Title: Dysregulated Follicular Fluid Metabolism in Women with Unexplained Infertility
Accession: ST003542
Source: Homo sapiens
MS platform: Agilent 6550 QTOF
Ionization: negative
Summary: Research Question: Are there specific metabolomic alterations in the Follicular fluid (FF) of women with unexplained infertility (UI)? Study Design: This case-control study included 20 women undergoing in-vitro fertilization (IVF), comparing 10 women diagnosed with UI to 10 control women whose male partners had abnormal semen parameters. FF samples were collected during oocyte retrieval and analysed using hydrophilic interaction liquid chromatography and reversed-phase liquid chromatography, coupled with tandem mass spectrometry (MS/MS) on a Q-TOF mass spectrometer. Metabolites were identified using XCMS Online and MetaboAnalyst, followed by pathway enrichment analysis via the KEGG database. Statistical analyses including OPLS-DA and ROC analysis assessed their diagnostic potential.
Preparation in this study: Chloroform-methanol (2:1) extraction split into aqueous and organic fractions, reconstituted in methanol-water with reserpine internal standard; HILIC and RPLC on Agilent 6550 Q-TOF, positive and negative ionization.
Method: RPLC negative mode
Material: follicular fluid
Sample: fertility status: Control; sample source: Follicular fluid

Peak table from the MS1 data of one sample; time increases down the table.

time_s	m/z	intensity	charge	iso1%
1127	228.841	7.2e2	-	-
1127	124.888	4.4e2	-	-
1127	279.227	3.4e2	-	-
1127	314.719	3.3e2	-	-
1127	166.988	2.8e2	-	-
1128	220.841	1.2e3	-	-
1128	200.916	1.1e3	-	-
1128	207.831	1.1e3	-	-
1128	264.775	1.0e3	-	-
1128	168.829	8.9e2	-	-
1128	177.837	6.6e2	-	-
1128	296.898	5.9e2	-	-
1128	171.016	4.3e2	-	-
1130	256.761	1.1e3	-	-
1130	208.899	7.0e2	-	-
1130	126.899	4.8e2	-	-
1130	194.983	4.7e2	-	-
1131	222.916	7.8e2	-	-
1131	281.243	5.7e2	-	-
1131	212.993	3.7e2	-	-
1132	218.923	9.6e2	-	-
1132	254.764	8.2e2	-	-
1132	159.855	5.8e2	-	-
1132	348.876	5.1e2	-	-
1132	202.913	4.8e2	-	-
1132	237.082	4.6e2	-	-
1132	200.958	4.1e2	-	-
1132	276.985	3.8e2	-	-
1133	212.890	1.0e3	-	-
1133	186.866	7.3e2	-	-
1133	228.957	6.3e2	-	-
1133	178.988	4.8e2	-	-
1133	208.979	3.7e2	-	-
1133	226.991	2.9e2	-	-
1134	154.948	1.6e3	-	-
1134	258.814	8.2e2	-	-
1134	263.847	6.7e2	-	-
1134	265.844	6.6e2	-	-
1134	110.921	3.8e2	-	-
1134	166.989	3.0e2	-	-
1137	192.985	1.1e3	-	-
1137	180.984	1.0e3	-	-
1137	159.841	9.2e2	-	-
1137	256.816	6.8e2	-	-
1137	260.921	5.2e2	-	-
1137	312.870	5.2e2	-	-
1137	218.980	4.6e2	-	-
1137	146.983	3.4e2	-	-
1137	298.896	3.3e2	-	-
1137	176.957	3.2e2	-	-
1139	130.988	8.6e2	-	-
1139	140.953	6.2e2	-	-
1139	202.795	4.6e2	-	-
1139	173.837	3.7e2	-	-
1140	150.856	1.4e3	-	-
1140	224.987	4.6e2	-	-
1140	150.978	3.3e2	-	-
1141	154.923	1.0e3	-	-
1141	261.810	4.5e2	-	-
1141	252.892	4.3e2	-	-
1141	266.984	4.0e2	-	-
1142	208.896	6.4e2	-	-
1142	168.987	4.7e2	-	-
1142	278.938	4.1e2	-	-
1142	216.983	3.9e2	-	-
1143	204.950	6.9e2	-	-
1143	212.887	6.2e2	-	-
1143	264.985	5.9e2	-	-
1143	128.993	5.6e2	-	-
1143	212.853	4.2e2	-	-
1143	181.832	4.0e2	-	-
1143	133.883	3.8e2	-	-
1143	248.918	3.7e2	-	-
1144	258.757	6.9e2	-	-
1144	170.981	6.5e2	-	-
1144	202.821	5.7e2	-	-
1145	154.953	1.4e3	-	-
1145	268.794	1.0e3	-	-
1145	306.931	6.1e2	-	-
1145	252.988	4.1e2	-	-
1145	196.939	3.7e2	-	-
1146	346.883	1.2e3	-	-
1146	110.904	9.9e2	-	-
1146	279.852	6.3e2	-	-
1146	202.914	4.7e2	-	-
1147	202.952	7.2e2	-	-
1147	162.995	6.0e2	-	-
1147	254.982	4.3e2	-	-
1147	271.904	3.3e2	-	-
1147	108.986	2.6e2	-	-
1149	222.920	8.2e2	-	-
1149	192.879	6.3e2	-	-
1149	312.902	5.6e2	-	-
1150	143.883	1.5e3	-	-
1150	260.778	8.2e2	-	-
1150	200.953	5.8e2	-	-
1150	166.990	5.8e2	-	-
1151	218.984	4.9e2	-	-
1152	238.889	5.2e2	-	-
1152	204.955	4.9e2	-	-
